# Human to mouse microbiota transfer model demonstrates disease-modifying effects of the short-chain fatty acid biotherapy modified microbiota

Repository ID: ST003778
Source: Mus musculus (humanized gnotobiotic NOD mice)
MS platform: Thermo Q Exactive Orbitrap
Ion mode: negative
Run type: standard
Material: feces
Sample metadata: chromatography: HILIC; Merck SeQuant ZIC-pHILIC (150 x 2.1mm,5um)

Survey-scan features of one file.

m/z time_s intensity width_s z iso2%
514.3246 544 2.4e6 162 1 6
125.8998 545 4.5e5 593 - -
187.1088 546 4.8e6 19 1 -
209.0907 547 2.2e5 18 1 -
144.0666 549 4.2e6 13 1 -
271.0913 549 2.2e5 17 - -
372.2219 552 2.1e5 133 - -
96.9697 558 2.8e5 35 - -
90.9713 562 3.4e5 15 - -
371.2185 563 1.0e6 146 - -
185.1056 566 2.8e5 151 - -
164.0578 570 7.8e6 15 1 -
204.0502 570 5.0e5 15 - -
226.0322 570 2.7e5 16 1 -
248.0401 571 3.3e5 17 - -
151.0400 571 1.2e6 14 1 -
107.0502 571 1.2e6 12 1 -
121.0295 571 3.8e5 15 1 -
103.0400 572 1.6e6 13 1 -
93.0345 572 3.6e5 13 1 -
123.0451 593 1.1e6 15 1 -
167.0349 594 1.8e6 14 1 -
201.1132 602 2.4e5 12 - -
172.9579 603 2.4e5 33 - -
90.9713 604 4.0e5 39 - -
89.0243 605 4.1e5 10 - -
96.9697 610 2.9e5 35 - -
90.9712 613 4.1e5 13 - -
361.0539 614 7.8e5 15 1 -
339.0718 615 2.9e7 18 1 3
177.0184 615 9.0e5 18 1 -
402.0674 616 3.7e5 14 1 -
339.0290 617 2.2e5 18 - -
339.0562 619 5.1e5 7 - -
91.0400 627 8.6e5 14 1 -
128.0353 630 5.5e5 13 1 -
237.0915 636 3.5e5 13 - -
155.0098 648 4.2e5 13 - -
266.0893 653 1.1e7 17 1 -
487.3054 653 6.1e5 65 1 40
288.0714 653 4.9e5 16 - -
394.0354 653 2.2e5 17 1 -
350.0715 654 6.2e5 17 1 -
328.0638 655 3.1e5 18 1 -
304.0592 656 4.3e5 20 - -
233.0665 658 3.2e6 13 1 2
162.0421 662 5.8e5 15 1 -
106.0410 673 2.8e5 4 - -
187.0975 677 2.3e5 13 - -
272.9217 679 2.4e5 474 - -
101.9808 691 2.6e5 27 - -
145.9707 692 2.2e5 23 - -
146.9659 693 2.1e6 18 - -
352.0673 702 4.9e5 31 - -
289.0718 707 4.4e6 33 1 -
125.0356 712 6.8e5 13 1 -
132.8678 718 2.6e5 516 - -
102.0560 724 2.9e5 16 - -
140.9781 727 7.8e5 345 - -
824.7246 730 3.8e5 176 - -
317.0302 733 5.9e6 69 1 -
233.0666 734 1.3e6 12 1 -
367.8816 736 5.9e5 182 - -
347.8857 737 7.8e5 191 - -
380.0257 738 2.5e5 38 1 -
237.0880 738 1.2e6 20 1 -
173.0818 750 2.9e6 12 1 1
315.0147 751 3.9e6 140 1 -
274.1296 751 1.5e6 13 1 2
131.0348 751 3.1e5 12 - -
206.9498 755 8.7e5 617 - -
219.0509 759 4.1e6 13 1 2
122.9675 760 1.4e6 280 - -
112.0403 761 4.6e5 13 1 -
188.9392 766 1.6e6 614 - -
312.9143 769 5.5e5 323 - -
287.0520 770 1.1e7 15 1 2
309.0341 770 2.5e5 14 1 -
228.9317 770 1.6e6 617 - -
111.0196 770 1.4e6 15 - -
126.9049 776 1.5e6 19 - -
188.9054 777 2.2e5 18 - -
506.8317 778 5.9e5 194 - -
612.7961 778 5.9e5 187 1 6
484.8502 778 3.1e5 201 - -
100.9855 780 6.9e6 379 - -
184.9679 780 1.7e6 336 - -
334.8961 780 1.5e6 316 - -
98.9668 780 2.6e5 128 - -
144.9754 781 3.4e6 350 1 -
546.8228 781 2.6e5 186 - -
400.8675 784 2.1e6 199 - -
162.9600 784 1.0e6 435 - -
191.0560 787 2.0e7 13 1 1
166.9573 789 9.2e5 251 - -
440.8600 791 6.2e5 293 - -
129.0193 802 8.5e6 13 1 1
98.9668 803 2.6e5 28 - -
364.8731 813 5.3e5 153 - -
219.0509 817 1.8e6 13 1 3
397.8593 817 4.6e5 147 - -
193.0716 819 2.2e5 14 - -
294.9035 821 1.3e6 322 - -
417.8555 821 3.7e5 143 - -
394.8506 822 6.7e5 344 - -
500.8156 822 4.6e5 136 1 -
114.9960 822 4.2e5 13 - -
434.8427 822 3.7e5 170 - -
268.9243 822 2.4e5 332 - -
344.8771 823 6.5e5 157 - -
311.8916 823 4.8e5 109 - -
238.9131 823 2.2e5 207 - -
328.8789 824 6.1e5 346 - -
205.0352 824 5.7e5 14 1 -
115.0036 825 6.2e7 14 1 1
291.8953 826 6.5e5 190 1 -
258.9092 827 2.1e5 143 - -
114.9969 828 3.2e5 8 - -
450.8421 830 3.5e5 104 - -
606.7797 830 2.1e5 135 - -
125.0243 838 3.9e5 13 - -
352.8638 840 2.1e5 304 - -
361.8653 843 2.2e5 190 - -
131.0350 854 5.0e5 12 1 -
181.0717 856 5.2e5 15 1 -
190.0509 859 6.3e5 18 - -
131.0462 860 1.2e6 17 - -
178.0370 867 2.3e6 15 1 1
145.0506 868 2.6e5 33 - -
98.9668 874 3.5e5 191 - -
215.0329 875 2.8e5 15 1 38
96.9697 877 8.8e5 278 - -
165.0191 878 3.4e5 81 1 -
134.8653 878 2.4e5 535 - -
99.0451 889 6.6e5 12 1 -
143.0350 889 5.8e5 14 1 -
131.0349 905 2.0e6 12 1 -
179.0561 908 5.1e5 22 - -
153.0193 909 1.9e6 19 1 -
341.8687 920 2.4e5 187 - -
124.0073 927 2.1e5 16 - -
343.1245 931 1.1e6 18 1 -
341.1088 957 5.1e5 16 1 -
286.0787 963 5.3e5 96 1 8
308.8828 972 2.3e5 289 - -
244.9058 975 2.8e5 231 - -
160.9494 982 4.5e5 213 - -
96.9697 988 6.1e5 123 - -
489.3028 988 2.9e5 327 1 -
503.1616 989 2.3e6 16 1 6
487.3055 989 7.7e5 396 - -
525.1434 990 2.8e5 16 1 -
219.0510 990 2.3e5 84 - -
175.0836 992 2.5e5 16 - -
488.3087 994 2.2e5 374 - -
204.9132 999 3.9e5 216 - -
116.9595 1007 6.0e5 229 - -
344.8532 1007 2.2e5 204 - -
410.8246 1011 2.7e5 186 - -
118.0146 1024 4.1e5 14 - -
259.0224 1028 5.5e5 16 1 -
255.9008 1043 2.8e5 235 - -
262.9074 1049 4.4e5 304 - -
172.9579 1052 6.5e5 223 - -
288.8860 1058 3.7e5 304 - -
198.9918 1070 2.3e5 38 - -
258.0290 1072 1.9e6 40 - -
138.9706 1074 7.3e5 40 - -
205.0353 1082 1.5e6 41 - -
235.9046 1087 2.5e5 200 - -
222.9149 1090 7.8e5 333 - -
365.0512 1095 2.1e5 59 - -
224.9062 1118 4.8e5 112 - -
238.8914 1124 3.8e5 33 - -
216.9093 1125 9.4e5 20 - -
194.9274 1125 7.7e5 16 - -
258.8816 1125 3.0e5 183 - -
174.9373 1125 2.6e5 11 - -
118.9420 1126 2.0e6 37 - -
260.8731 1126 6.1e5 28 - -
254.8556 1126 2.6e5 24 - -
336.8591 1126 2.3e5 18 - -
380.8221 1126 2.2e5 29 - -
152.9176 1127 6.7e5 34 - -
96.9600 1128 9.0e6 27 - -
98.9558 1128 4.4e5 27 - -
192.9101 1128 3.4e5 91 - -
180.9424 1128 2.1e5 34 - -
396.7872 1128 2.1e5 20 - -
158.9345 1129 7.2e5 74 - -
294.8488 1129 2.2e5 29 - -
358.8421 1131 2.1e5 24 - -
264.8987 1139 2.3e5 138 - -
96.9696 1152 5.3e5 32 - -
514.3249 1160 5.4e5 117 1 -
487.3056 1169 3.1e5 133 1 -
188.9392 1176 4.9e5 140 - -
232.0098 1178 1.1e6 27 1 -
98.9668 1178 2.4e5 14 - -
125.0243 1178 1.0e6 25 - -
162.9600 1179 3.9e5 207 - -
294.9035 1179 2.3e5 92 - -
169.0141 1180 3.3e7 25 1 1
166.9985 1180 1.9e6 28 1 15
123.0087 1180 7.1e5 29 - -
204.9908 1180 3.7e5 27 1 -
339.0356 1181 7.3e5 17 1 4
185.0090 1181 5.7e5 27 1 -
288.9990 1181 2.4e5 18 1 -
291.0147 1182 8.1e5 24 1 -
328.8790 1182 5.2e5 264 - -
228.9317 1182 4.8e5 137 - -
337.0200 1182 2.5e5 18 1 -
168.9992 1183 2.8e5 25 - -
334.8961 1183 2.5e5 97 - -
324.8531 1184 2.2e5 183 - -
262.9073 1186 4.6e5 479 - -
394.8505 1188 3.3e5 207 - -
96.9696 1189 5.6e5 25 - -
96.9600 1190 1.7e6 103 - -
96.9697 1212 5.7e5 13 - -
98.9668 1215 2.3e5 78 - -
96.9697 1221 5.4e5 7 - -
96.9697 1227 5.7e5 6 - -
96.9696 1231 5.3e5 5 - -
96.9697 1235 5.6e5 18 - -
308.8829 1252 2.2e5 171 - -
197.0091 1263 4.9e5 15 1 -
96.9696 1268 5.0e5 4 - -
96.9696 1272 5.7e5 14 - -
255.9008 1292 3.1e5 344 - -
322.8615 1292 2.4e5 399 - -
134.8946 1293 3.6e5 39 - -
252.8923 1295 3.4e5 374 - -
202.9185 1295 2.5e5 260 - -
116.9285 1296 1.9e6 38 - -
194.9057 1296 9.6e5 38 - -
96.9696 1296 6.0e5 21 - -
288.8864 1296 4.1e5 280 - -
235.9045 1297 3.9e5 442 - -
222.9148 1298 9.1e5 479 - -
338.8600 1298 2.6e5 288 - -
305.8744 1298 2.4e5 394 - -
388.8336 1299 2.8e5 431 - -
285.8782 1304 3.2e5 389 - -
96.9696 1332 7.5e5 188 - -
106.0410 1485 2.2e5 116 - -
232.8959 1572 3.0e5 366 - -
164.9393 1573 3.8e5 340 - -
190.9186 1574 3.7e5 364 - -
90.9713 1580 3.7e6 457 - -
296.8844 1587 2.1e5 369 - -
134.9611 1596 4.9e5 414 - -
335.8516 1597 2.1e5 360 - -
256.8902 1606 4.4e5 386 - -
156.9430 1611 1.7e6 482 - -
146.9658 1624 1.9e6 6 - -
167.9316 1624 8.7e5 7 - -
169.9287 1625 2.8e5 7 - -
168.9485 1626 2.2e5 10 - -
293.1757 1627 2.3e6 12 1 3
98.9667 1627 7.6e5 10 - -
169.0141 1627 4.6e5 10 1 -
188.8974 1627 2.4e5 6 - -
96.9696 1628 2.1e6 11 - -
98.0246 1628 4.5e5 15 - -
113.0356 1628 4.1e5 17 - -
111.0199 1628 3.2e5 18 - -
99.0199 1628 3.1e5 25 - -
235.9534 1629 1.7e6 10 - -
208.9344 1629 1.1e6 8 - -
236.1052 1629 6.8e5 10 1 -
313.9308 1629 6.0e5 8 - -
210.9313 1629 4.6e5 8 - -
232.9245 1629 4.0e5 8 - -
286.9117 1629 3.6e5 7 - -
171.1389 1629 3.0e5 10 - -
256.9191 1630 2.5e6 7 - -
258.9162 1630 1.0e6 7 1 8
334.8964 1630 9.9e5 6 1 55
166.9836 1630 4.5e5 13 - -
107.0249 1630 3.7e5 19 - -
125.0355 1630 3.6e5 20 - -
137.0355 1630 3.0e5 25 - -
257.9185 1630 2.8e5 6 - -
152.0464 1630 2.1e5 19 - -
254.8818 1631 7.2e5 6 - -
154.9472 1631 6.3e5 8 - -
252.8840 1631 5.8e5 6 - -
121.0294 1631 2.7e5 63 - -
127.0511 1631 2.2e5 17 - -
102.0559 1631 2.1e5 17 - -
194.9396 1631 2.1e5 7 - -
94.9805 1632 2.9e7 10 1 3
172.9577 1632 1.7e6 10 - -
95.9800 1632 1.5e6 9 - -
90.9713 1632 5.1e5 7 - -
134.9730 1632 3.1e5 9 - -
328.9246 1632 2.8e5 7 - -
122.0359 1633 6.3e5 19 - -
276.9315 1633 4.1e5 9 - -
172.9698 1633 3.7e5 19 - -
315.0146 1633 3.5e5 16 1 -
140.0464 1633 2.6e5 19 - -
250.9477 1633 2.3e5 15 - -
113.0719 1633 2.1e5 18 - -
94.9924 1634 4.9e5 4 - -
198.9542 1634 2.9e5 15 - -
230.1548 1636 2.5e5 10 1 -
137.0242 1637 3.4e5 28 - -
269.2119 1637 2.1e5 11 1 -
199.1701 1637 1.9e6 31 1 -
111.0563 1638 2.5e5 15 - -
94.9928 1639 6.3e5 24 - -
333.0250 1639 3.7e5 20 1 -
134.0359 1639 3.4e5 16 - -
285.0402 1639 3.2e5 19 - -
148.0515 1640 4.4e5 16 - -
159.0673 1640 2.1e5 10 - -
166.0541 1641 6.3e6 34 1 1
106.0409 1641 3.3e6 8 1 -
109.0406 1641 1.3e6 16 1 -
136.0515 1641 8.6e5 17 - -
107.0361 1641 5.4e5 6 - -
92.0253 1641 4.7e5 8 - -
91.0300 1641 4.5e5 8 - -
132.0566 1641 4.5e5 13 - -
163.0624 1641 4.1e5 8 - -
97.0406 1641 3.8e5 17 - -
108.0202 1641 3.6e5 21 - -
95.0249 1641 3.4e5 19 - -
150.0671 1641 3.3e5 14 - -
120.0566 1641 3.3e5 11 - -
145.0518 1641 3.3e5 11 - -
110.0358 1641 3.3e5 18 - -
317.0303 1641 3.2e5 22 - -
124.0515 1641 3.2e5 17 - -
121.0406 1641 2.7e5 18 - -
130.0410 1641 2.7e5 13 - -
175.0624 1641 2.5e5 8 - -
123.0563 1641 2.4e5 16 - -
138.0671 1641 2.2e5 10 - -
131.0360 1641 2.2e5 14 - -
531.2546 1642 3.8e5 30 - -
206.0466 1642 2.7e5 25 - -
220.1466 1643 5.7e5 22 - -
221.1545 1644 2.2e6 23 - -
246.1497 1644 3.8e5 16 - -
168.0500 1644 3.0e5 27 - -
274.1811 1644 2.2e5 19 - -
154.0872 1644 2.1e5 31 - -
237.1241 1646 6.8e5 49 - -
276.1967 1646 4.7e5 14 - -
138.0195 1646 2.9e5 75 - -
160.0766 1646 2.6e5 18 - -
91.0219 1646 2.6e5 29 - -
292.1916 1647 1.1e6 20 1 -
235.1701 1647 9.6e5 19 1 -
512.3444 1647 2.5e5 17 - -
235.1212 1648 2.1e6 21 1 -
495.3226 1648 4.8e5 22 1 25
233.1544 1648 4.0e5 23 - -
222.1581 1648 3.5e5 23 - -
490.8734 1648 2.4e5 16 - -
453.3344 1649 8.1e5 50 - -
713.4729 1649 3.8e5 76 - -
269.2483 1649 2.3e5 31 - -
225.1606 1649 1.1e7 25 1 -
284.2675 1649 1.7e6 31 - -
490.3061 1649 3.2e5 29 - -
271.2277 1649 2.3e5 34 - -
205.1595 1650 1.2e6 21 1 -
516.3300 1650 6.6e5 73 - -
761.4768 1650 4.9e5 69 - -
95.9800 1650 3.4e5 19 - -
261.1372 1650 2.8e5 21 - -
133.0657 1650 2.2e5 19 - -
288.1563 1651 4.5e5 23 - -
297.2433 1651 2.4e5 39 - -
474.3133 1651 2.3e5 22 - -
451.3283 1652 1.6e7 58 1 -
283.2640 1652 8.1e6 32 - -
679.5018 1652 7.0e5 60 - -
381.2028 1652 5.7e5 24 1 -
159.0845 1652 2.5e5 17 - -
255.2327 1653 2.4e7 39 1 -
514.3248 1653 1.1e7 76 1 -
227.2014 1653 1.1e7 38 1 -
513.3286 1653 1.0e7 45 - -
241.2172 1653 4.5e5 32 1 -
533.2527 1653 4.1e5 30 - -
285.2705 1653 2.4e5 17 - -
739.4969 1654 7.8e6 65 1 -
265.1476 1654 7.6e5 32 1 -
250.1446 1654 5.6e5 43 1 -
309.1736 1654 3.3e5 27 - -
279.2327 1654 3.0e5 22 - -
103.0399 1654 2.9e5 114 - -
311.1686 1654 2.1e5 31 - -
762.4793 1655 2.6e5 41 - -
